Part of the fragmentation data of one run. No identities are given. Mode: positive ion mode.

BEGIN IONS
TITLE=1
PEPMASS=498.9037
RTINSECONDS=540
497.3185 427
496.3091 641
431.2047 338
413.0183 338
322.8679 531
320.8661 317
302.8904 393
292.9086 413
246.0729 344
238.1118 310
226.9555 999
226.2165 386
158.9630 944
146.9785 344
END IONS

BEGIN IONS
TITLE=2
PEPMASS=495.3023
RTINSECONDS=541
495.3039 999
493.2198 64
400.8540 88
390.8914 103
357.1535 78
310.8917 73
294.8909 73
268.3140 64
258.2776 73
226.9517 87
220.9331 66
197.0777 68
158.9663 66
151.0673 76
END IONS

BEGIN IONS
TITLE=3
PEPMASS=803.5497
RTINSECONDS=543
800.6521 178
772.0032 86
759.5566 138
643.2764 91
455.2910 89
426.4241 89
422.0503 85
414.2730 482
413.2685 926
294.9387 88
185.0799 110
184.0753 999
172.0655 86
107.9709 89
END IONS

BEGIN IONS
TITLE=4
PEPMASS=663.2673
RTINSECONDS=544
661.2854 166
660.2721 237
643.3021 370
623.3207 215
622.3175 226
621.4072 158
621.3093 999
599.6090 147
574.3303 150
566.2514 316
565.2529 430
517.3987 158
509.1843 210
335.1862 234
END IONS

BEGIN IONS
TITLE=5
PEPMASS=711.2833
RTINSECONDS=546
705.2850 197
656.2175 159
655.4581 141
645.3056 254
644.3010 518
644.1348 159
643.4531 138
643.2966 999
620.2963 159
509.7001 168
439.1635 159
339.2831 161
325.1584 180
185.0763 150
END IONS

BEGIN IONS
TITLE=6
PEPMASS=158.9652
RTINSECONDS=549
146.0843 999
144.0664 400
131.0612 293
130.0742 433
END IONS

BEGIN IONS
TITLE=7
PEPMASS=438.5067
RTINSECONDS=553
438.5060 999
436.8893 18
436.3820 19
436.2115 28
434.2808 17
372.2902 21
243.2836 20
242.2849 58
220.9404 23
215.2563 27
214.2530 37
200.8703 18
187.2268 22
163.0725 26
END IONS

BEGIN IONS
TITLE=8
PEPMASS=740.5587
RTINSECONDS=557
740.5562 320
684.5135 215
683.4933 254
682.4966 302
681.4848 481
602.5317 242
601.5422 293
557.4889 206
547.4937 206
535.4996 248
363.3018 197
263.2299 302
200.9549 224
184.0734 999
END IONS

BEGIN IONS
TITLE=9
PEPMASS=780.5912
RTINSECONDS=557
780.5799 419
777.5947 265
721.4832 422
581.4301 265
377.2216 269
367.3225 261
365.2999 359
362.2859 521
339.2831 371
306.2769 237
226.9507 344
216.9238 269
185.0763 407
184.0729 999
END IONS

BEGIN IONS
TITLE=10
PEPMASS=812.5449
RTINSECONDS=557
757.5197 136
725.4988 121
605.5557 164
604.5441 94
434.8948 97
404.9225 176
270.9774 83
231.9972 86
226.9576 83
209.0055 87
208.0000 515
200.9556 285
185.0736 121
184.0753 999
END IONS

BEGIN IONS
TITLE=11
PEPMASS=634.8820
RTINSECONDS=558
581.2525 93
495.1798 87
482.5073 87
478.7942 129
393.2046 99
384.8592 91
375.2875 97
362.9179 103
319.2212 112
228.9607 112
227.9591 91
226.9533 999
158.9665 325
134.9978 163
END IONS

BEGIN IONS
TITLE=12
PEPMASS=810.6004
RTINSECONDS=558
810.5916 184
751.5251 161
742.5678 179
740.5549 134
684.4582 127
605.5551 179
548.4395 159
526.3324 161
472.8900 125
337.2771 134
289.2652 131
226.9483 154
207.9989 352
184.0755 999
END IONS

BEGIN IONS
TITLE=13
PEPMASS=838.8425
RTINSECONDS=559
769.5974 634
768.5972 352
768.5888 435
710.7076 359
674.8286 500
507.3528 365
430.9189 794
382.9056 352
362.9243 999
359.1712 346
301.2232 455
226.9518 737
197.9783 410
184.0753 954
END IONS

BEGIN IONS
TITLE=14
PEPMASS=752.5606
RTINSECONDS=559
613.5582 147
611.5556 255
393.2990 205
392.2901 238
390.2804 205
387.2939 177
363.2940 292
362.2775 469
361.2754 999
269.2258 166
226.9535 145
185.0743 160
164.0092 160
133.0991 140
END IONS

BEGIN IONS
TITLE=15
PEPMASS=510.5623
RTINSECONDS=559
510.5652 999
508.2947 90
492.5555 199
350.8579 90
286.3159 129
282.3210 142
270.3128 107
255.2850 123
254.2878 77
223.0963 86
200.9521 164
173.0825 120
142.9386 258
123.0424 121
END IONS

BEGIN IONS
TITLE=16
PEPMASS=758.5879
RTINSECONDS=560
697.5159 126
597.5834 95
576.8657 97
420.3258 128
410.9017 91
364.3077 100
339.2969 92
313.2775 117
274.0911 97
226.9531 135
185.0790 152
184.0747 999
151.1530 89
122.1016 97
END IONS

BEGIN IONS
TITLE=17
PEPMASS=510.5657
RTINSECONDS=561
510.5645 999
508.5749 64
492.5468 165
372.2172 80
352.3954 75
339.1438 78
286.3076 120
282.3109 85
262.8716 85
254.2870 269
242.9112 59
240.2633 75
226.9475 70
142.9404 94
END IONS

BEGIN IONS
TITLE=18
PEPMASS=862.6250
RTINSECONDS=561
845.6135 102
844.6115 151
794.5281 94
682.5693 81
538.5558 80
522.5168 140
521.5160 515
520.5109 999
502.5023 295
282.2769 78
265.2690 73
264.2689 322
226.9570 119
158.9688 77
END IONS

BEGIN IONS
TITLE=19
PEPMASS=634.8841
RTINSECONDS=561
384.9100 134
362.9101 136
349.2716 149
333.2868 154
299.0889 188
266.9042 181
263.1395 181
249.1639 151
244.8973 134
226.9524 999
208.9494 146
171.1165 161
164.9280 176
158.9632 288
END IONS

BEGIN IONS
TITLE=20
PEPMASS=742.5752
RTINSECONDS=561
742.5744 59
740.5670 64
681.4888 112
604.5535 61
603.5408 216
601.5231 58
504.3360 69
404.2921 55
398.9000 61
323.1446 54
306.2699 83
265.9557 57
184.0744 999
168.0712 62
END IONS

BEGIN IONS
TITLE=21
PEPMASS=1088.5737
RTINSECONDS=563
1004.1034 171
952.5714 214
941.6876 155
920.7837 264
906.6945 177
906.5989 475
886.6221 164
885.6292 369
884.6174 999
882.4386 208
817.5915 233
715.5439 152
226.9492 217
200.9465 164
END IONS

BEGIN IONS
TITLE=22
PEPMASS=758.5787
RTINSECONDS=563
758.5804 115
519.2746 101
365.2999 110
362.2803 96
339.3014 111
310.9268 108
291.2827 127
226.9516 194
216.9238 99
204.0845 98
196.0620 108
185.0763 105
184.0741 999
158.9638 105
END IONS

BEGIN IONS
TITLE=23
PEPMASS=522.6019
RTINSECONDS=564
522.5995 999
519.8552 108
517.5889 57
344.8521 63
326.1029 67
322.8692 50
318.8764 85
302.8973 61
300.9124 60
300.8848 53
264.2706 58
257.2455 58
233.1475 54
232.1245 105
END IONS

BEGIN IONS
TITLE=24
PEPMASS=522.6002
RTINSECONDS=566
522.5988 999
519.2836 61
488.3303 73
481.5154 55
449.2977 57
390.8442 60
385.1794 53
322.8656 42
282.3243 48
269.0414 45
264.2674 155
200.9493 63
197.0804 81
159.9665 100
END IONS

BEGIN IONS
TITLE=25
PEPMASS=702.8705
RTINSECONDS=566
563.5427 122
466.5451 72
390.8442 90
362.9310 151
339.2924 186
339.2244 72
294.9405 166
237.1270 71
226.9527 428
185.0709 143
184.0740 999
158.9599 80
153.0503 73
150.1295 128
END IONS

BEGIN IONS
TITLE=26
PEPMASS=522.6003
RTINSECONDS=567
522.6021 999
464.5098 127
455.3037 98
389.1660 102
352.2050 134
349.1972 102
300.8779 163
292.9052 100
271.3248 117
261.1545 85
213.0922 134
208.9523 115
184.0759 125
146.9882 83
END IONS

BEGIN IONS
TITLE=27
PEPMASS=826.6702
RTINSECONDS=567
826.6725 206
824.6495 132
776.3945 87
763.5518 90
761.5380 98
690.2812 82
643.6096 82
592.6846 84
578.8894 109
552.4784 81
352.9000 90
226.9540 87
184.0739 999
147.9816 87
END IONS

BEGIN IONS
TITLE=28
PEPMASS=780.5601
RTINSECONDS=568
780.5620 999
721.4823 941
597.4881 614
441.3081 300
392.3026 287
387.2885 560
363.2893 327
362.2751 394
361.2823 345
337.2738 479
185.0814 358
184.0779 847
151.1530 426
146.9828 632
END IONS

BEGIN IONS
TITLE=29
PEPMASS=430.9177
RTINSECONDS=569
429.3276 482
346.8545 261
308.3003 306
300.8882 211
249.1828 191
233.1111 221
226.9517 708
223.0725 331
185.9410 201
173.0904 241
158.9646 999
143.1029 306
129.9857 276
90.9787 316
END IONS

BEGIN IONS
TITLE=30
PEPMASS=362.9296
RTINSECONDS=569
361.3622 148
361.1811 134
361.1239 183
321.2691 169
316.8539 165
312.2828 165
300.8897 148
294.9421 179
279.1133 183
232.9197 179
228.9637 179
226.9541 482
158.9634 999
90.9752 172
END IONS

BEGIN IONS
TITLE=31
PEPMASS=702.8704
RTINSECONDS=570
640.4702 154
563.5025 119
516.4687 168
430.9119 192
363.9374 112
362.9308 274
361.3357 108
228.9547 209
226.9526 629
200.9594 108
185.0724 203
184.0743 999
158.9644 278
150.1319 115
END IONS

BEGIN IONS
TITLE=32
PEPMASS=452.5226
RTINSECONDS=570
452.5195 999
450.3276 56
399.8107 110
372.1573 75
300.8606 56
247.0198 48
237.1454 65
231.0978 81
229.2800 61
209.0817 54
203.9111 86
189.0120 65
160.0018 55
155.0387 61
END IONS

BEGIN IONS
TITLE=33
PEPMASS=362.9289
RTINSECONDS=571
361.2714 256
361.1768 250
300.8813 324
300.2465 79
282.8663 210
261.1835 261
242.0497 142
188.9874 256
158.9674 999
END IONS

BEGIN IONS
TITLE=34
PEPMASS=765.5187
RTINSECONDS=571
709.5220 608
708.5156 284
707.5004 327
698.5332 487
697.5306 910
638.4461 999
563.5554 260
561.2843 245
433.2238 260
430.9155 320
337.9463 224
336.9446 238
226.9475 242
184.0755 860
END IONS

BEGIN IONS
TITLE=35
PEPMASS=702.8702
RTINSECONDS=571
564.5485 208
563.5448 240
517.4938 200
430.9175 203
379.2420 231
362.9310 537
343.1394 228
339.2876 480
295.9410 188
294.9409 237
226.9521 999
200.9474 254
184.0738 893
158.9663 280
END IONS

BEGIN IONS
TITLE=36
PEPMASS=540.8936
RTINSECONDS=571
537.5782 164
521.5764 198
502.5052 181
317.2118 181
311.3024 169
301.2094 207
259.1739 198
202.9567 468
201.9561 198
200.9557 999
193.0832 194
158.9638 160
135.0038 455
130.9906 274
END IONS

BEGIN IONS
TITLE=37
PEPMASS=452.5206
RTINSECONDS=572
452.5235 999
450.2305 61
450.1882 75
340.8795 50
323.2198 32
317.2260 75
301.3165 46
258.2808 77
257.3062 105
254.9015 69
240.9270 91
206.7687 30
184.0759 103
112.1107 135
END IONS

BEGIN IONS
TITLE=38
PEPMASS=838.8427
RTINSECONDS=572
778.5996 442
770.6035 349
769.5101 305
697.5369 438
660.7371 336
656.7937 314
498.9016 455
441.3021 265
430.9208 999
363.2791 336
362.9299 557
226.9543 809
197.0777 270
184.0739 575
END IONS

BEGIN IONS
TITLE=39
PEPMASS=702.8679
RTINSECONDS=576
641.4581 110
430.9219 211
405.3212 114
362.9302 187
340.3029 112
339.2914 185
337.2844 120
311.2602 118
294.9362 156
227.9534 122
226.9534 999
184.0749 277
163.1488 114
109.9757 108
END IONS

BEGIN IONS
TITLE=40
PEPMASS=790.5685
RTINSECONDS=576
790.5579 147
788.6307 165
788.5384 213
735.5295 188
607.5662 120
606.5588 222
605.5499 317
603.5247 190
341.3213 115
294.9373 181
226.9506 147
197.9755 132
184.0731 999
135.0094 136
END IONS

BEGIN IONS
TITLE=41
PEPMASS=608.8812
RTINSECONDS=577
606.8678 174
605.9121 178
506.3582 174
385.1755 187
336.9256 358
301.2163 212
265.9654 190
253.1063 184
222.9120 168
218.1155 178
200.9519 999
163.0319 178
136.0102 181
135.0059 174
END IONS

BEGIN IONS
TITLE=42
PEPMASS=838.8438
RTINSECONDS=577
767.6004 211
683.7451 194
602.7809 205
587.8253 205
431.9162 295
430.9135 999
362.9315 446
339.2977 208
226.9538 815
200.9634 215
184.0731 456
158.9624 181
135.0071 221
128.9599 231
END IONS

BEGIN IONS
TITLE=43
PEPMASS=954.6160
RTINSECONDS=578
888.6169 607
887.6158 730
886.6161 999
828.1645 353
819.3052 392
816.6097 407
795.2567 369
782.5342 353
782.2782 369
780.5480 377
685.7761 353
648.5012 369
637.3188 553
406.9416 415
END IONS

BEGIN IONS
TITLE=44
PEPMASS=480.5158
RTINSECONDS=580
480.5171 999
478.3066 103
414.2731 88
413.1316 120
257.2679 103
256.9487 86
256.2505 97
240.9239 138
228.2746 83
228.2431 97
196.9380 109
179.0691 97
162.9498 125
158.9688 136
END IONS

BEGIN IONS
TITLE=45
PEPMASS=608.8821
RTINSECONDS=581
606.9119 162
505.4808 124
381.8354 114
355.0643 126
348.2235 112
336.9275 234
283.2581 153
270.9885 131
256.8913 122
226.9512 608
207.0979 110
200.9543 999
193.0805 143
158.9651 243
END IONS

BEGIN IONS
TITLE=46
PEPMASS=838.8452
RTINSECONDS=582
777.5872 408
774.5404 383
772.5049 279
771.5802 346
768.5861 770
703.7531 275
638.4559 312
637.5550 279
430.9183 999
362.9288 749
226.9537 837
186.1283 304
184.0730 416
124.9350 262
END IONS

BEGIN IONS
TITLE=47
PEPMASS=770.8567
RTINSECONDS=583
768.5917 220
731.5101 95
729.4789 79
710.5312 69
709.5268 94
563.5356 65
430.9124 182
362.9296 206
226.9530 409
216.9224 70
184.0748 999
165.0174 94
164.0068 78
158.9638 80
END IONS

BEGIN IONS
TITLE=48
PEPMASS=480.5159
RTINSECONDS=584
480.5199 999
343.1431 197
312.3180 269
303.0670 185
284.2941 189
256.2737 178
252.0846 220
247.0260 223
240.9168 197
222.9120 242
163.9429 185
146.9906 242
141.9553 204
140.9659 220
END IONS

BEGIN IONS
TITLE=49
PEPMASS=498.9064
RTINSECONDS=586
496.5980 109
466.3302 125
390.8599 182
367.1776 131
361.0482 191
341.8356 152
298.9108 125
264.2642 106
226.9519 803
225.9412 144
209.0731 188
183.0593 133
158.9646 999
90.9754 133
END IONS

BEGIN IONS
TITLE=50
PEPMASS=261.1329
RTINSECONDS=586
261.1329 999
248.1347 289
203.1105 270
194.0912 283
188.1429 289
163.1056 348
151.0233 302
144.9228 39
END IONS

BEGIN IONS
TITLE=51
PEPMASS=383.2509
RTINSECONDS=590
345.2329 333
342.2441 309
342.2190 357
326.2395 351
317.2118 618
315.2141 999
274.1613 388
270.1328 412
262.1622 315
231.1221 418
202.0709 339
189.0750 406
158.9688 321
133.0073 327
END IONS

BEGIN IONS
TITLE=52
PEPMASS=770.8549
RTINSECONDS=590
768.5893 121
732.4893 80
729.4871 102
709.5194 63
549.2880 70
430.9242 182
362.9322 178
294.9393 74
227.9612 118
226.9519 431
211.0345 61
185.0757 170
184.0742 999
164.0077 93
END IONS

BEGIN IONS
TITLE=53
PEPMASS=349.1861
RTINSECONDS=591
349.1842 999
292.2175 260
END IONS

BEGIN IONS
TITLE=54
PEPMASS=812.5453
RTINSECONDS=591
810.5831 209
748.5268 172
746.5039 281
675.4298 247
472.8922 167
434.9695 175
404.9108 189
389.3898 153
381.3028 165
336.9345 218
226.9577 271
208.0019 769
200.9476 204
184.0735 999
END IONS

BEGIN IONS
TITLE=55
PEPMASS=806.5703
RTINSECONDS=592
806.5754 999
748.5044 460
745.4686 380
722.5471 420
633.5162 380
623.5035 433
617.5930 393
466.5335 513
420.3103 373
389.2908 380
207.9954 466
185.0763 380
184.0752 559
146.9809 659
END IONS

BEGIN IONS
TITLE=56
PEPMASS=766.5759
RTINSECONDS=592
709.5234 271
707.4960 162
697.5409 169
539.3239 146
362.9358 199
349.1861 169
226.9535 336
185.0759 190
184.0749 999
165.0149 167
164.0091 262
158.9634 185
97.0669 148
90.9716 153
END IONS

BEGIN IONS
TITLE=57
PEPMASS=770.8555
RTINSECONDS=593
768.5815 108
709.5157 140
510.8330 80
433.9574 85
430.9101 230
362.9288 704
276.9363 81
227.9604 109
226.9543 402
185.0773 81
184.0746 999
164.0077 136
158.9652 116
79.0178 81
END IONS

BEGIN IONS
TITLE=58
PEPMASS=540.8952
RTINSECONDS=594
539.2546 190
538.6142 278
538.3999 164
537.6165 569
336.9921 152
336.9319 430
271.9808 168
270.9837 152
236.1443 149
226.9538 572
200.9860 183
200.9529 999
198.9877 149
129.9880 386
END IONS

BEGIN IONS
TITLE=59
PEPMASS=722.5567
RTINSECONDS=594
722.5609 999
719.8209 72
719.6650 66
682.4913 109
681.4935 135
585.5162 114
559.5107 83
377.2680 65
361.2754 67
261.2510 78
226.9538 157
184.0740 277
164.0112 332
120.9651 92
END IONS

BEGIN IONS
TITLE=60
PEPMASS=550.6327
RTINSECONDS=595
550.6344 999
548.6399 144
521.3083 107
481.2928 101
393.1454 97
299.9155 109
278.9869 118
276.0329 136
271.3248 111
232.9227 124
231.9305 136
226.9643 101
175.0387 103
162.9404 120
END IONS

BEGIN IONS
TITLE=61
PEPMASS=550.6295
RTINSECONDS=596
550.6313 999
421.9052 139
379.4165 122
344.9187 118
324.8462 109
299.2610 104
298.9171 120
255.1176 189
242.9267 104
230.9465 115
208.9436 107
140.9564 118
122.0664 113
120.9870 131
END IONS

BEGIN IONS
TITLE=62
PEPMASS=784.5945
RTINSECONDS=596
784.5872 105
782.5671 104
729.4705 121
598.4886 100
574.7834 97
502.3356 108
466.5494 93
362.9271 134
336.9249 94
226.9537 226
198.0819 91
185.0782 146
184.0754 999
183.0898 101
END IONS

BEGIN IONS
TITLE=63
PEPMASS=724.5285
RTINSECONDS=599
724.5320 839
722.5751 329
722.5200 619
682.4796 476
681.4815 767
680.4956 333
679.4627 721
339.2810 506
279.2695 325
184.0807 333
164.0093 999
158.9688 565
145.9933 443
120.9661 826
END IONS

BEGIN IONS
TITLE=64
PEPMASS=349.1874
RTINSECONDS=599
349.1878 999
306.9529 105
282.3377 187
220.1129 193
183.1105 310
158.9638 222
141.9197 280
END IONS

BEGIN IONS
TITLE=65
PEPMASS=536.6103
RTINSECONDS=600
536.6077 999
473.2276 89
410.7444 83
404.8646 80
386.2426 96
293.1845 86
291.1129 84
289.0385 78
282.2742 84
265.9752 77
264.2674 137
240.9116 75
183.0674 95
129.9862 156
END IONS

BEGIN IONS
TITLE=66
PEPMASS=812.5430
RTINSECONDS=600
812.5449 299
810.5999 380
809.6481 280
752.5376 243
751.5339 345
746.5085 398
744.4942 305
582.8994 277
472.9076 261
226.9480 320
207.9974 999
200.9538 519
184.0752 831
150.1265 625
END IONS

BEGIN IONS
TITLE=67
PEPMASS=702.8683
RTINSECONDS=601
430.9148 141
364.2652 210
362.9247 387
340.2964 231
339.2904 999
338.2812 277
337.2748 335
279.2691 239
266.2845 156
265.2552 160
226.9523 925
184.0723 326
158.9663 159
151.1456 153
END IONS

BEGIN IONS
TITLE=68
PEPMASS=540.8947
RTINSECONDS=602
538.6016 179
537.6008 359
498.2892 129
390.8717 143
380.3374 206
373.2662 148
366.9030 126
329.1541 119
240.9116 148
226.9487 206
209.0789 145
200.9527 999
158.9671 138
135.0095 150
END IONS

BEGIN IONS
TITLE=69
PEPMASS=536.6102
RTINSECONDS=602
534.6475 999
534.3806 564
522.7679 564
466.2400 510
354.8730 553
342.2847 776
271.3084 521
262.9265 595
226.9625 532
197.9717 564
195.1073 542
158.9648 606
128.9505 691
123.0358 564
END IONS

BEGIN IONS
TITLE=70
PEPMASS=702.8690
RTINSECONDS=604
510.3383 89
365.2675 105
364.2589 303
362.9294 289
340.2921 325
339.2922 855
338.2729 146
337.2759 239
294.9440 241
279.2722 151
226.9516 999
184.0723 290
158.9641 106
121.1030 83
END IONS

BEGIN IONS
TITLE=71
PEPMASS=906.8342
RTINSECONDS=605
771.5128 258
770.5883 345
768.2642 214
753.4041 225
725.7805 251
666.7669 207
567.9427 222
532.8359 211
498.9043 312
430.9164 999
362.9265 538
319.2212 211
226.9529 668
158.9668 222
END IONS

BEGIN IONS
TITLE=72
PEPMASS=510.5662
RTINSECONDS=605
510.5635 999
508.5358 239
508.2050 191
492.5494 164
471.3376 170
337.2991 182
284.2974 157
283.3184 173
282.3143 182
258.2840 173
240.2626 145
197.9727 164
173.1218 203
149.1289 145
END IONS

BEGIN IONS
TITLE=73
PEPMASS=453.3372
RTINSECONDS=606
451.2234 101
433.2529 101
397.2243 105
390.2975 89
366.9106 103
250.9546 96
230.9223 89
221.0706 96
213.0574 143
188.0419 194
187.0365 999
162.9429 87
158.9612 103
132.9844 107
END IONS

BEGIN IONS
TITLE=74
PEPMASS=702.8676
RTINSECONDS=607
563.5450 100
523.5099 103
522.5223 232
364.2647 170
362.9231 268
340.2940 222
339.2897 684
338.2806 114
337.2777 284
294.9403 187
263.2428 99
226.9521 999
184.0737 280
158.9614 152
END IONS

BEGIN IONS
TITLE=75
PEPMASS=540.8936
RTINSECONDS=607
538.6292 198
538.5833 179
537.5837 395
483.3251 212
439.7852 186
261.1513 175
226.9555 388
200.9550 999
197.9783 168
178.0984 175
158.9654 209
134.9999 347
134.8684 198
129.9904 198
END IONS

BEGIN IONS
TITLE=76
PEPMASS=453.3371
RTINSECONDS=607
453.3428 156
451.2699 176
450.3487 207
435.2269 176
411.3092 277
386.1722 180
385.3083 148
330.2526 176
322.8692 160
221.1239 246
209.0789 285
188.0415 269
187.0374 999
173.0878 265
END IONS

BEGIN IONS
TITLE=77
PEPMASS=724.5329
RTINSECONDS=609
724.5302 662
722.7275 264
682.4957 457
681.5013 876
667.4890 278
664.4692 656
561.5210 354
540.4709 288
430.9114 271
339.2926 367
337.2794 440
184.0813 278
164.0083 999
120.9669 367
END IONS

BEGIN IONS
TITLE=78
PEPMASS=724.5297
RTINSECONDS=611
724.5314 790
722.5103 292
682.5031 432
681.4758 364
680.4813 250
665.4789 343
535.3196 253
413.3288 301
339.2985 450
337.2798 236
267.2725 280
226.9526 298
164.0101 999
119.0857 411
END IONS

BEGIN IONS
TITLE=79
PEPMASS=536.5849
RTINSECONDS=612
536.5814 999
534.3776 93
366.9030 88
326.3473 95
284.2939 92
267.1156 98
265.9688 153
234.9927 107
232.0821 87
207.1352 119
200.9538 163
197.9748 112
140.9635 97
129.9880 134
END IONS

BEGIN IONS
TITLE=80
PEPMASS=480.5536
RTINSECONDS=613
480.5538 999
478.2848 64
477.3104 67
465.5226 73
441.2932 73
419.2502 88
402.8448 75
362.8695 57
260.8941 80
256.3079 69
230.9254 70
228.2686 81
197.9811 96
162.9405 81
END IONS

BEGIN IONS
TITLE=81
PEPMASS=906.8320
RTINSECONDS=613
835.6957 272
796.5289 251
722.8666 255
580.2405 333
566.8947 329
499.0180 255
498.9055 432
494.8078 268
430.9164 787
362.9252 545
265.9687 251
226.9533 999
184.0759 303
158.9630 264
END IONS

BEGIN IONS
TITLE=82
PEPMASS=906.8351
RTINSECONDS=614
810.3860 217
772.5342 214
768.5881 231
699.3146 242
634.8775 242
566.8924 280
498.9013 298
430.9211 999
401.9426 203
378.9127 242
362.9302 298
294.9349 361
226.9515 575
179.0718 228
END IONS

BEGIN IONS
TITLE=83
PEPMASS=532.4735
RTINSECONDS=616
532.4771 999
530.5300 465
509.3227 309
430.8494 279
429.8792 274
362.8809 235
330.2466 348
329.2380 255
243.9514 279
226.9506 255
190.9514 284
158.9653 328
150.1295 245
123.0424 264
END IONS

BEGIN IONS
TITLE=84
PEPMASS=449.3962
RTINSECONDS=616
449.4024 596
447.3803 403
447.3009 999
417.2436 432
382.3100 442
329.2516 586
255.1304 423
250.1576 528
247.1699 692
200.9521 442
183.1105 528
176.9926 394
175.0334 471
158.9624 547
END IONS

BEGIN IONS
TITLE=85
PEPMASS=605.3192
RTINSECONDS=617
603.4132 257
420.8287 261
336.9333 330
336.1761 440
335.1800 277
297.1287 265
279.1146 510
271.2125 314
265.9622 693
226.9552 542
223.0530 424
200.9535 999
197.9727 261
179.0691 285
END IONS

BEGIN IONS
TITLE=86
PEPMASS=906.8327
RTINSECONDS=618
775.7846 280
708.7300 256
704.4525 325
703.4571 219
567.8953 215
566.8922 508
498.9011 349
430.9169 999
409.0923 215
362.9298 792
301.2094 268
226.9522 597
184.0759 329
158.9663 219
END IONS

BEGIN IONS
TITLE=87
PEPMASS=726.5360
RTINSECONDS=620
724.5303 99
682.4786 85
681.4786 105
547.4072 134
414.3235 75
413.3273 81
397.2045 82
339.2891 100
267.2705 86
164.0087 144
133.0649 82
129.0531 107
120.0895 134
119.0864 999
END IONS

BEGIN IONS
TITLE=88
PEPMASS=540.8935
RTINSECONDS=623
539.3054 172
538.5861 280
344.8374 166
315.9441 193
282.3160 251
270.9770 280
212.0911 190
205.0637 190
201.9577 166
200.9538 999
197.9699 213
154.0911 184
150.1295 166
135.0023 310
END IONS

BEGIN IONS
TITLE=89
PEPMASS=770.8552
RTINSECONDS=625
629.5516 137
434.8782 247
430.9154 489
364.9386 203
362.9288 999
294.9393 311
277.1881 133
270.9774 190
226.9536 900
194.9989 194
185.0817 149
184.0740 832
164.0040 130
158.9606 133
END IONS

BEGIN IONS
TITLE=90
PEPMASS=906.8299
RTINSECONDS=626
664.7591 184
634.8731 235
566.8908 396
502.2197 205
498.9077 597
432.9339 198
430.9161 999
362.9312 430
311.9348 208
294.9385 310
283.2648 181
281.9332 184
226.9572 845
184.0732 177
END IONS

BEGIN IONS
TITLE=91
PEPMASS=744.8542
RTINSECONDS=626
705.4830 189
683.5161 238
606.5540 259
605.5546 232
537.5182 197
404.9126 314
336.9249 325
271.9810 177
270.9766 424
265.9663 369
200.9543 816
184.1245 209
184.0754 999
158.9656 241
END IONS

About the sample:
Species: Homo sapiens
Mass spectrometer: maXis
Sample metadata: clinical group: cystic fibrosis; method: maXis qTOF, positive mode; extract: ethyl acetate then methanol; material: sputum
Title: 4y longitudinal
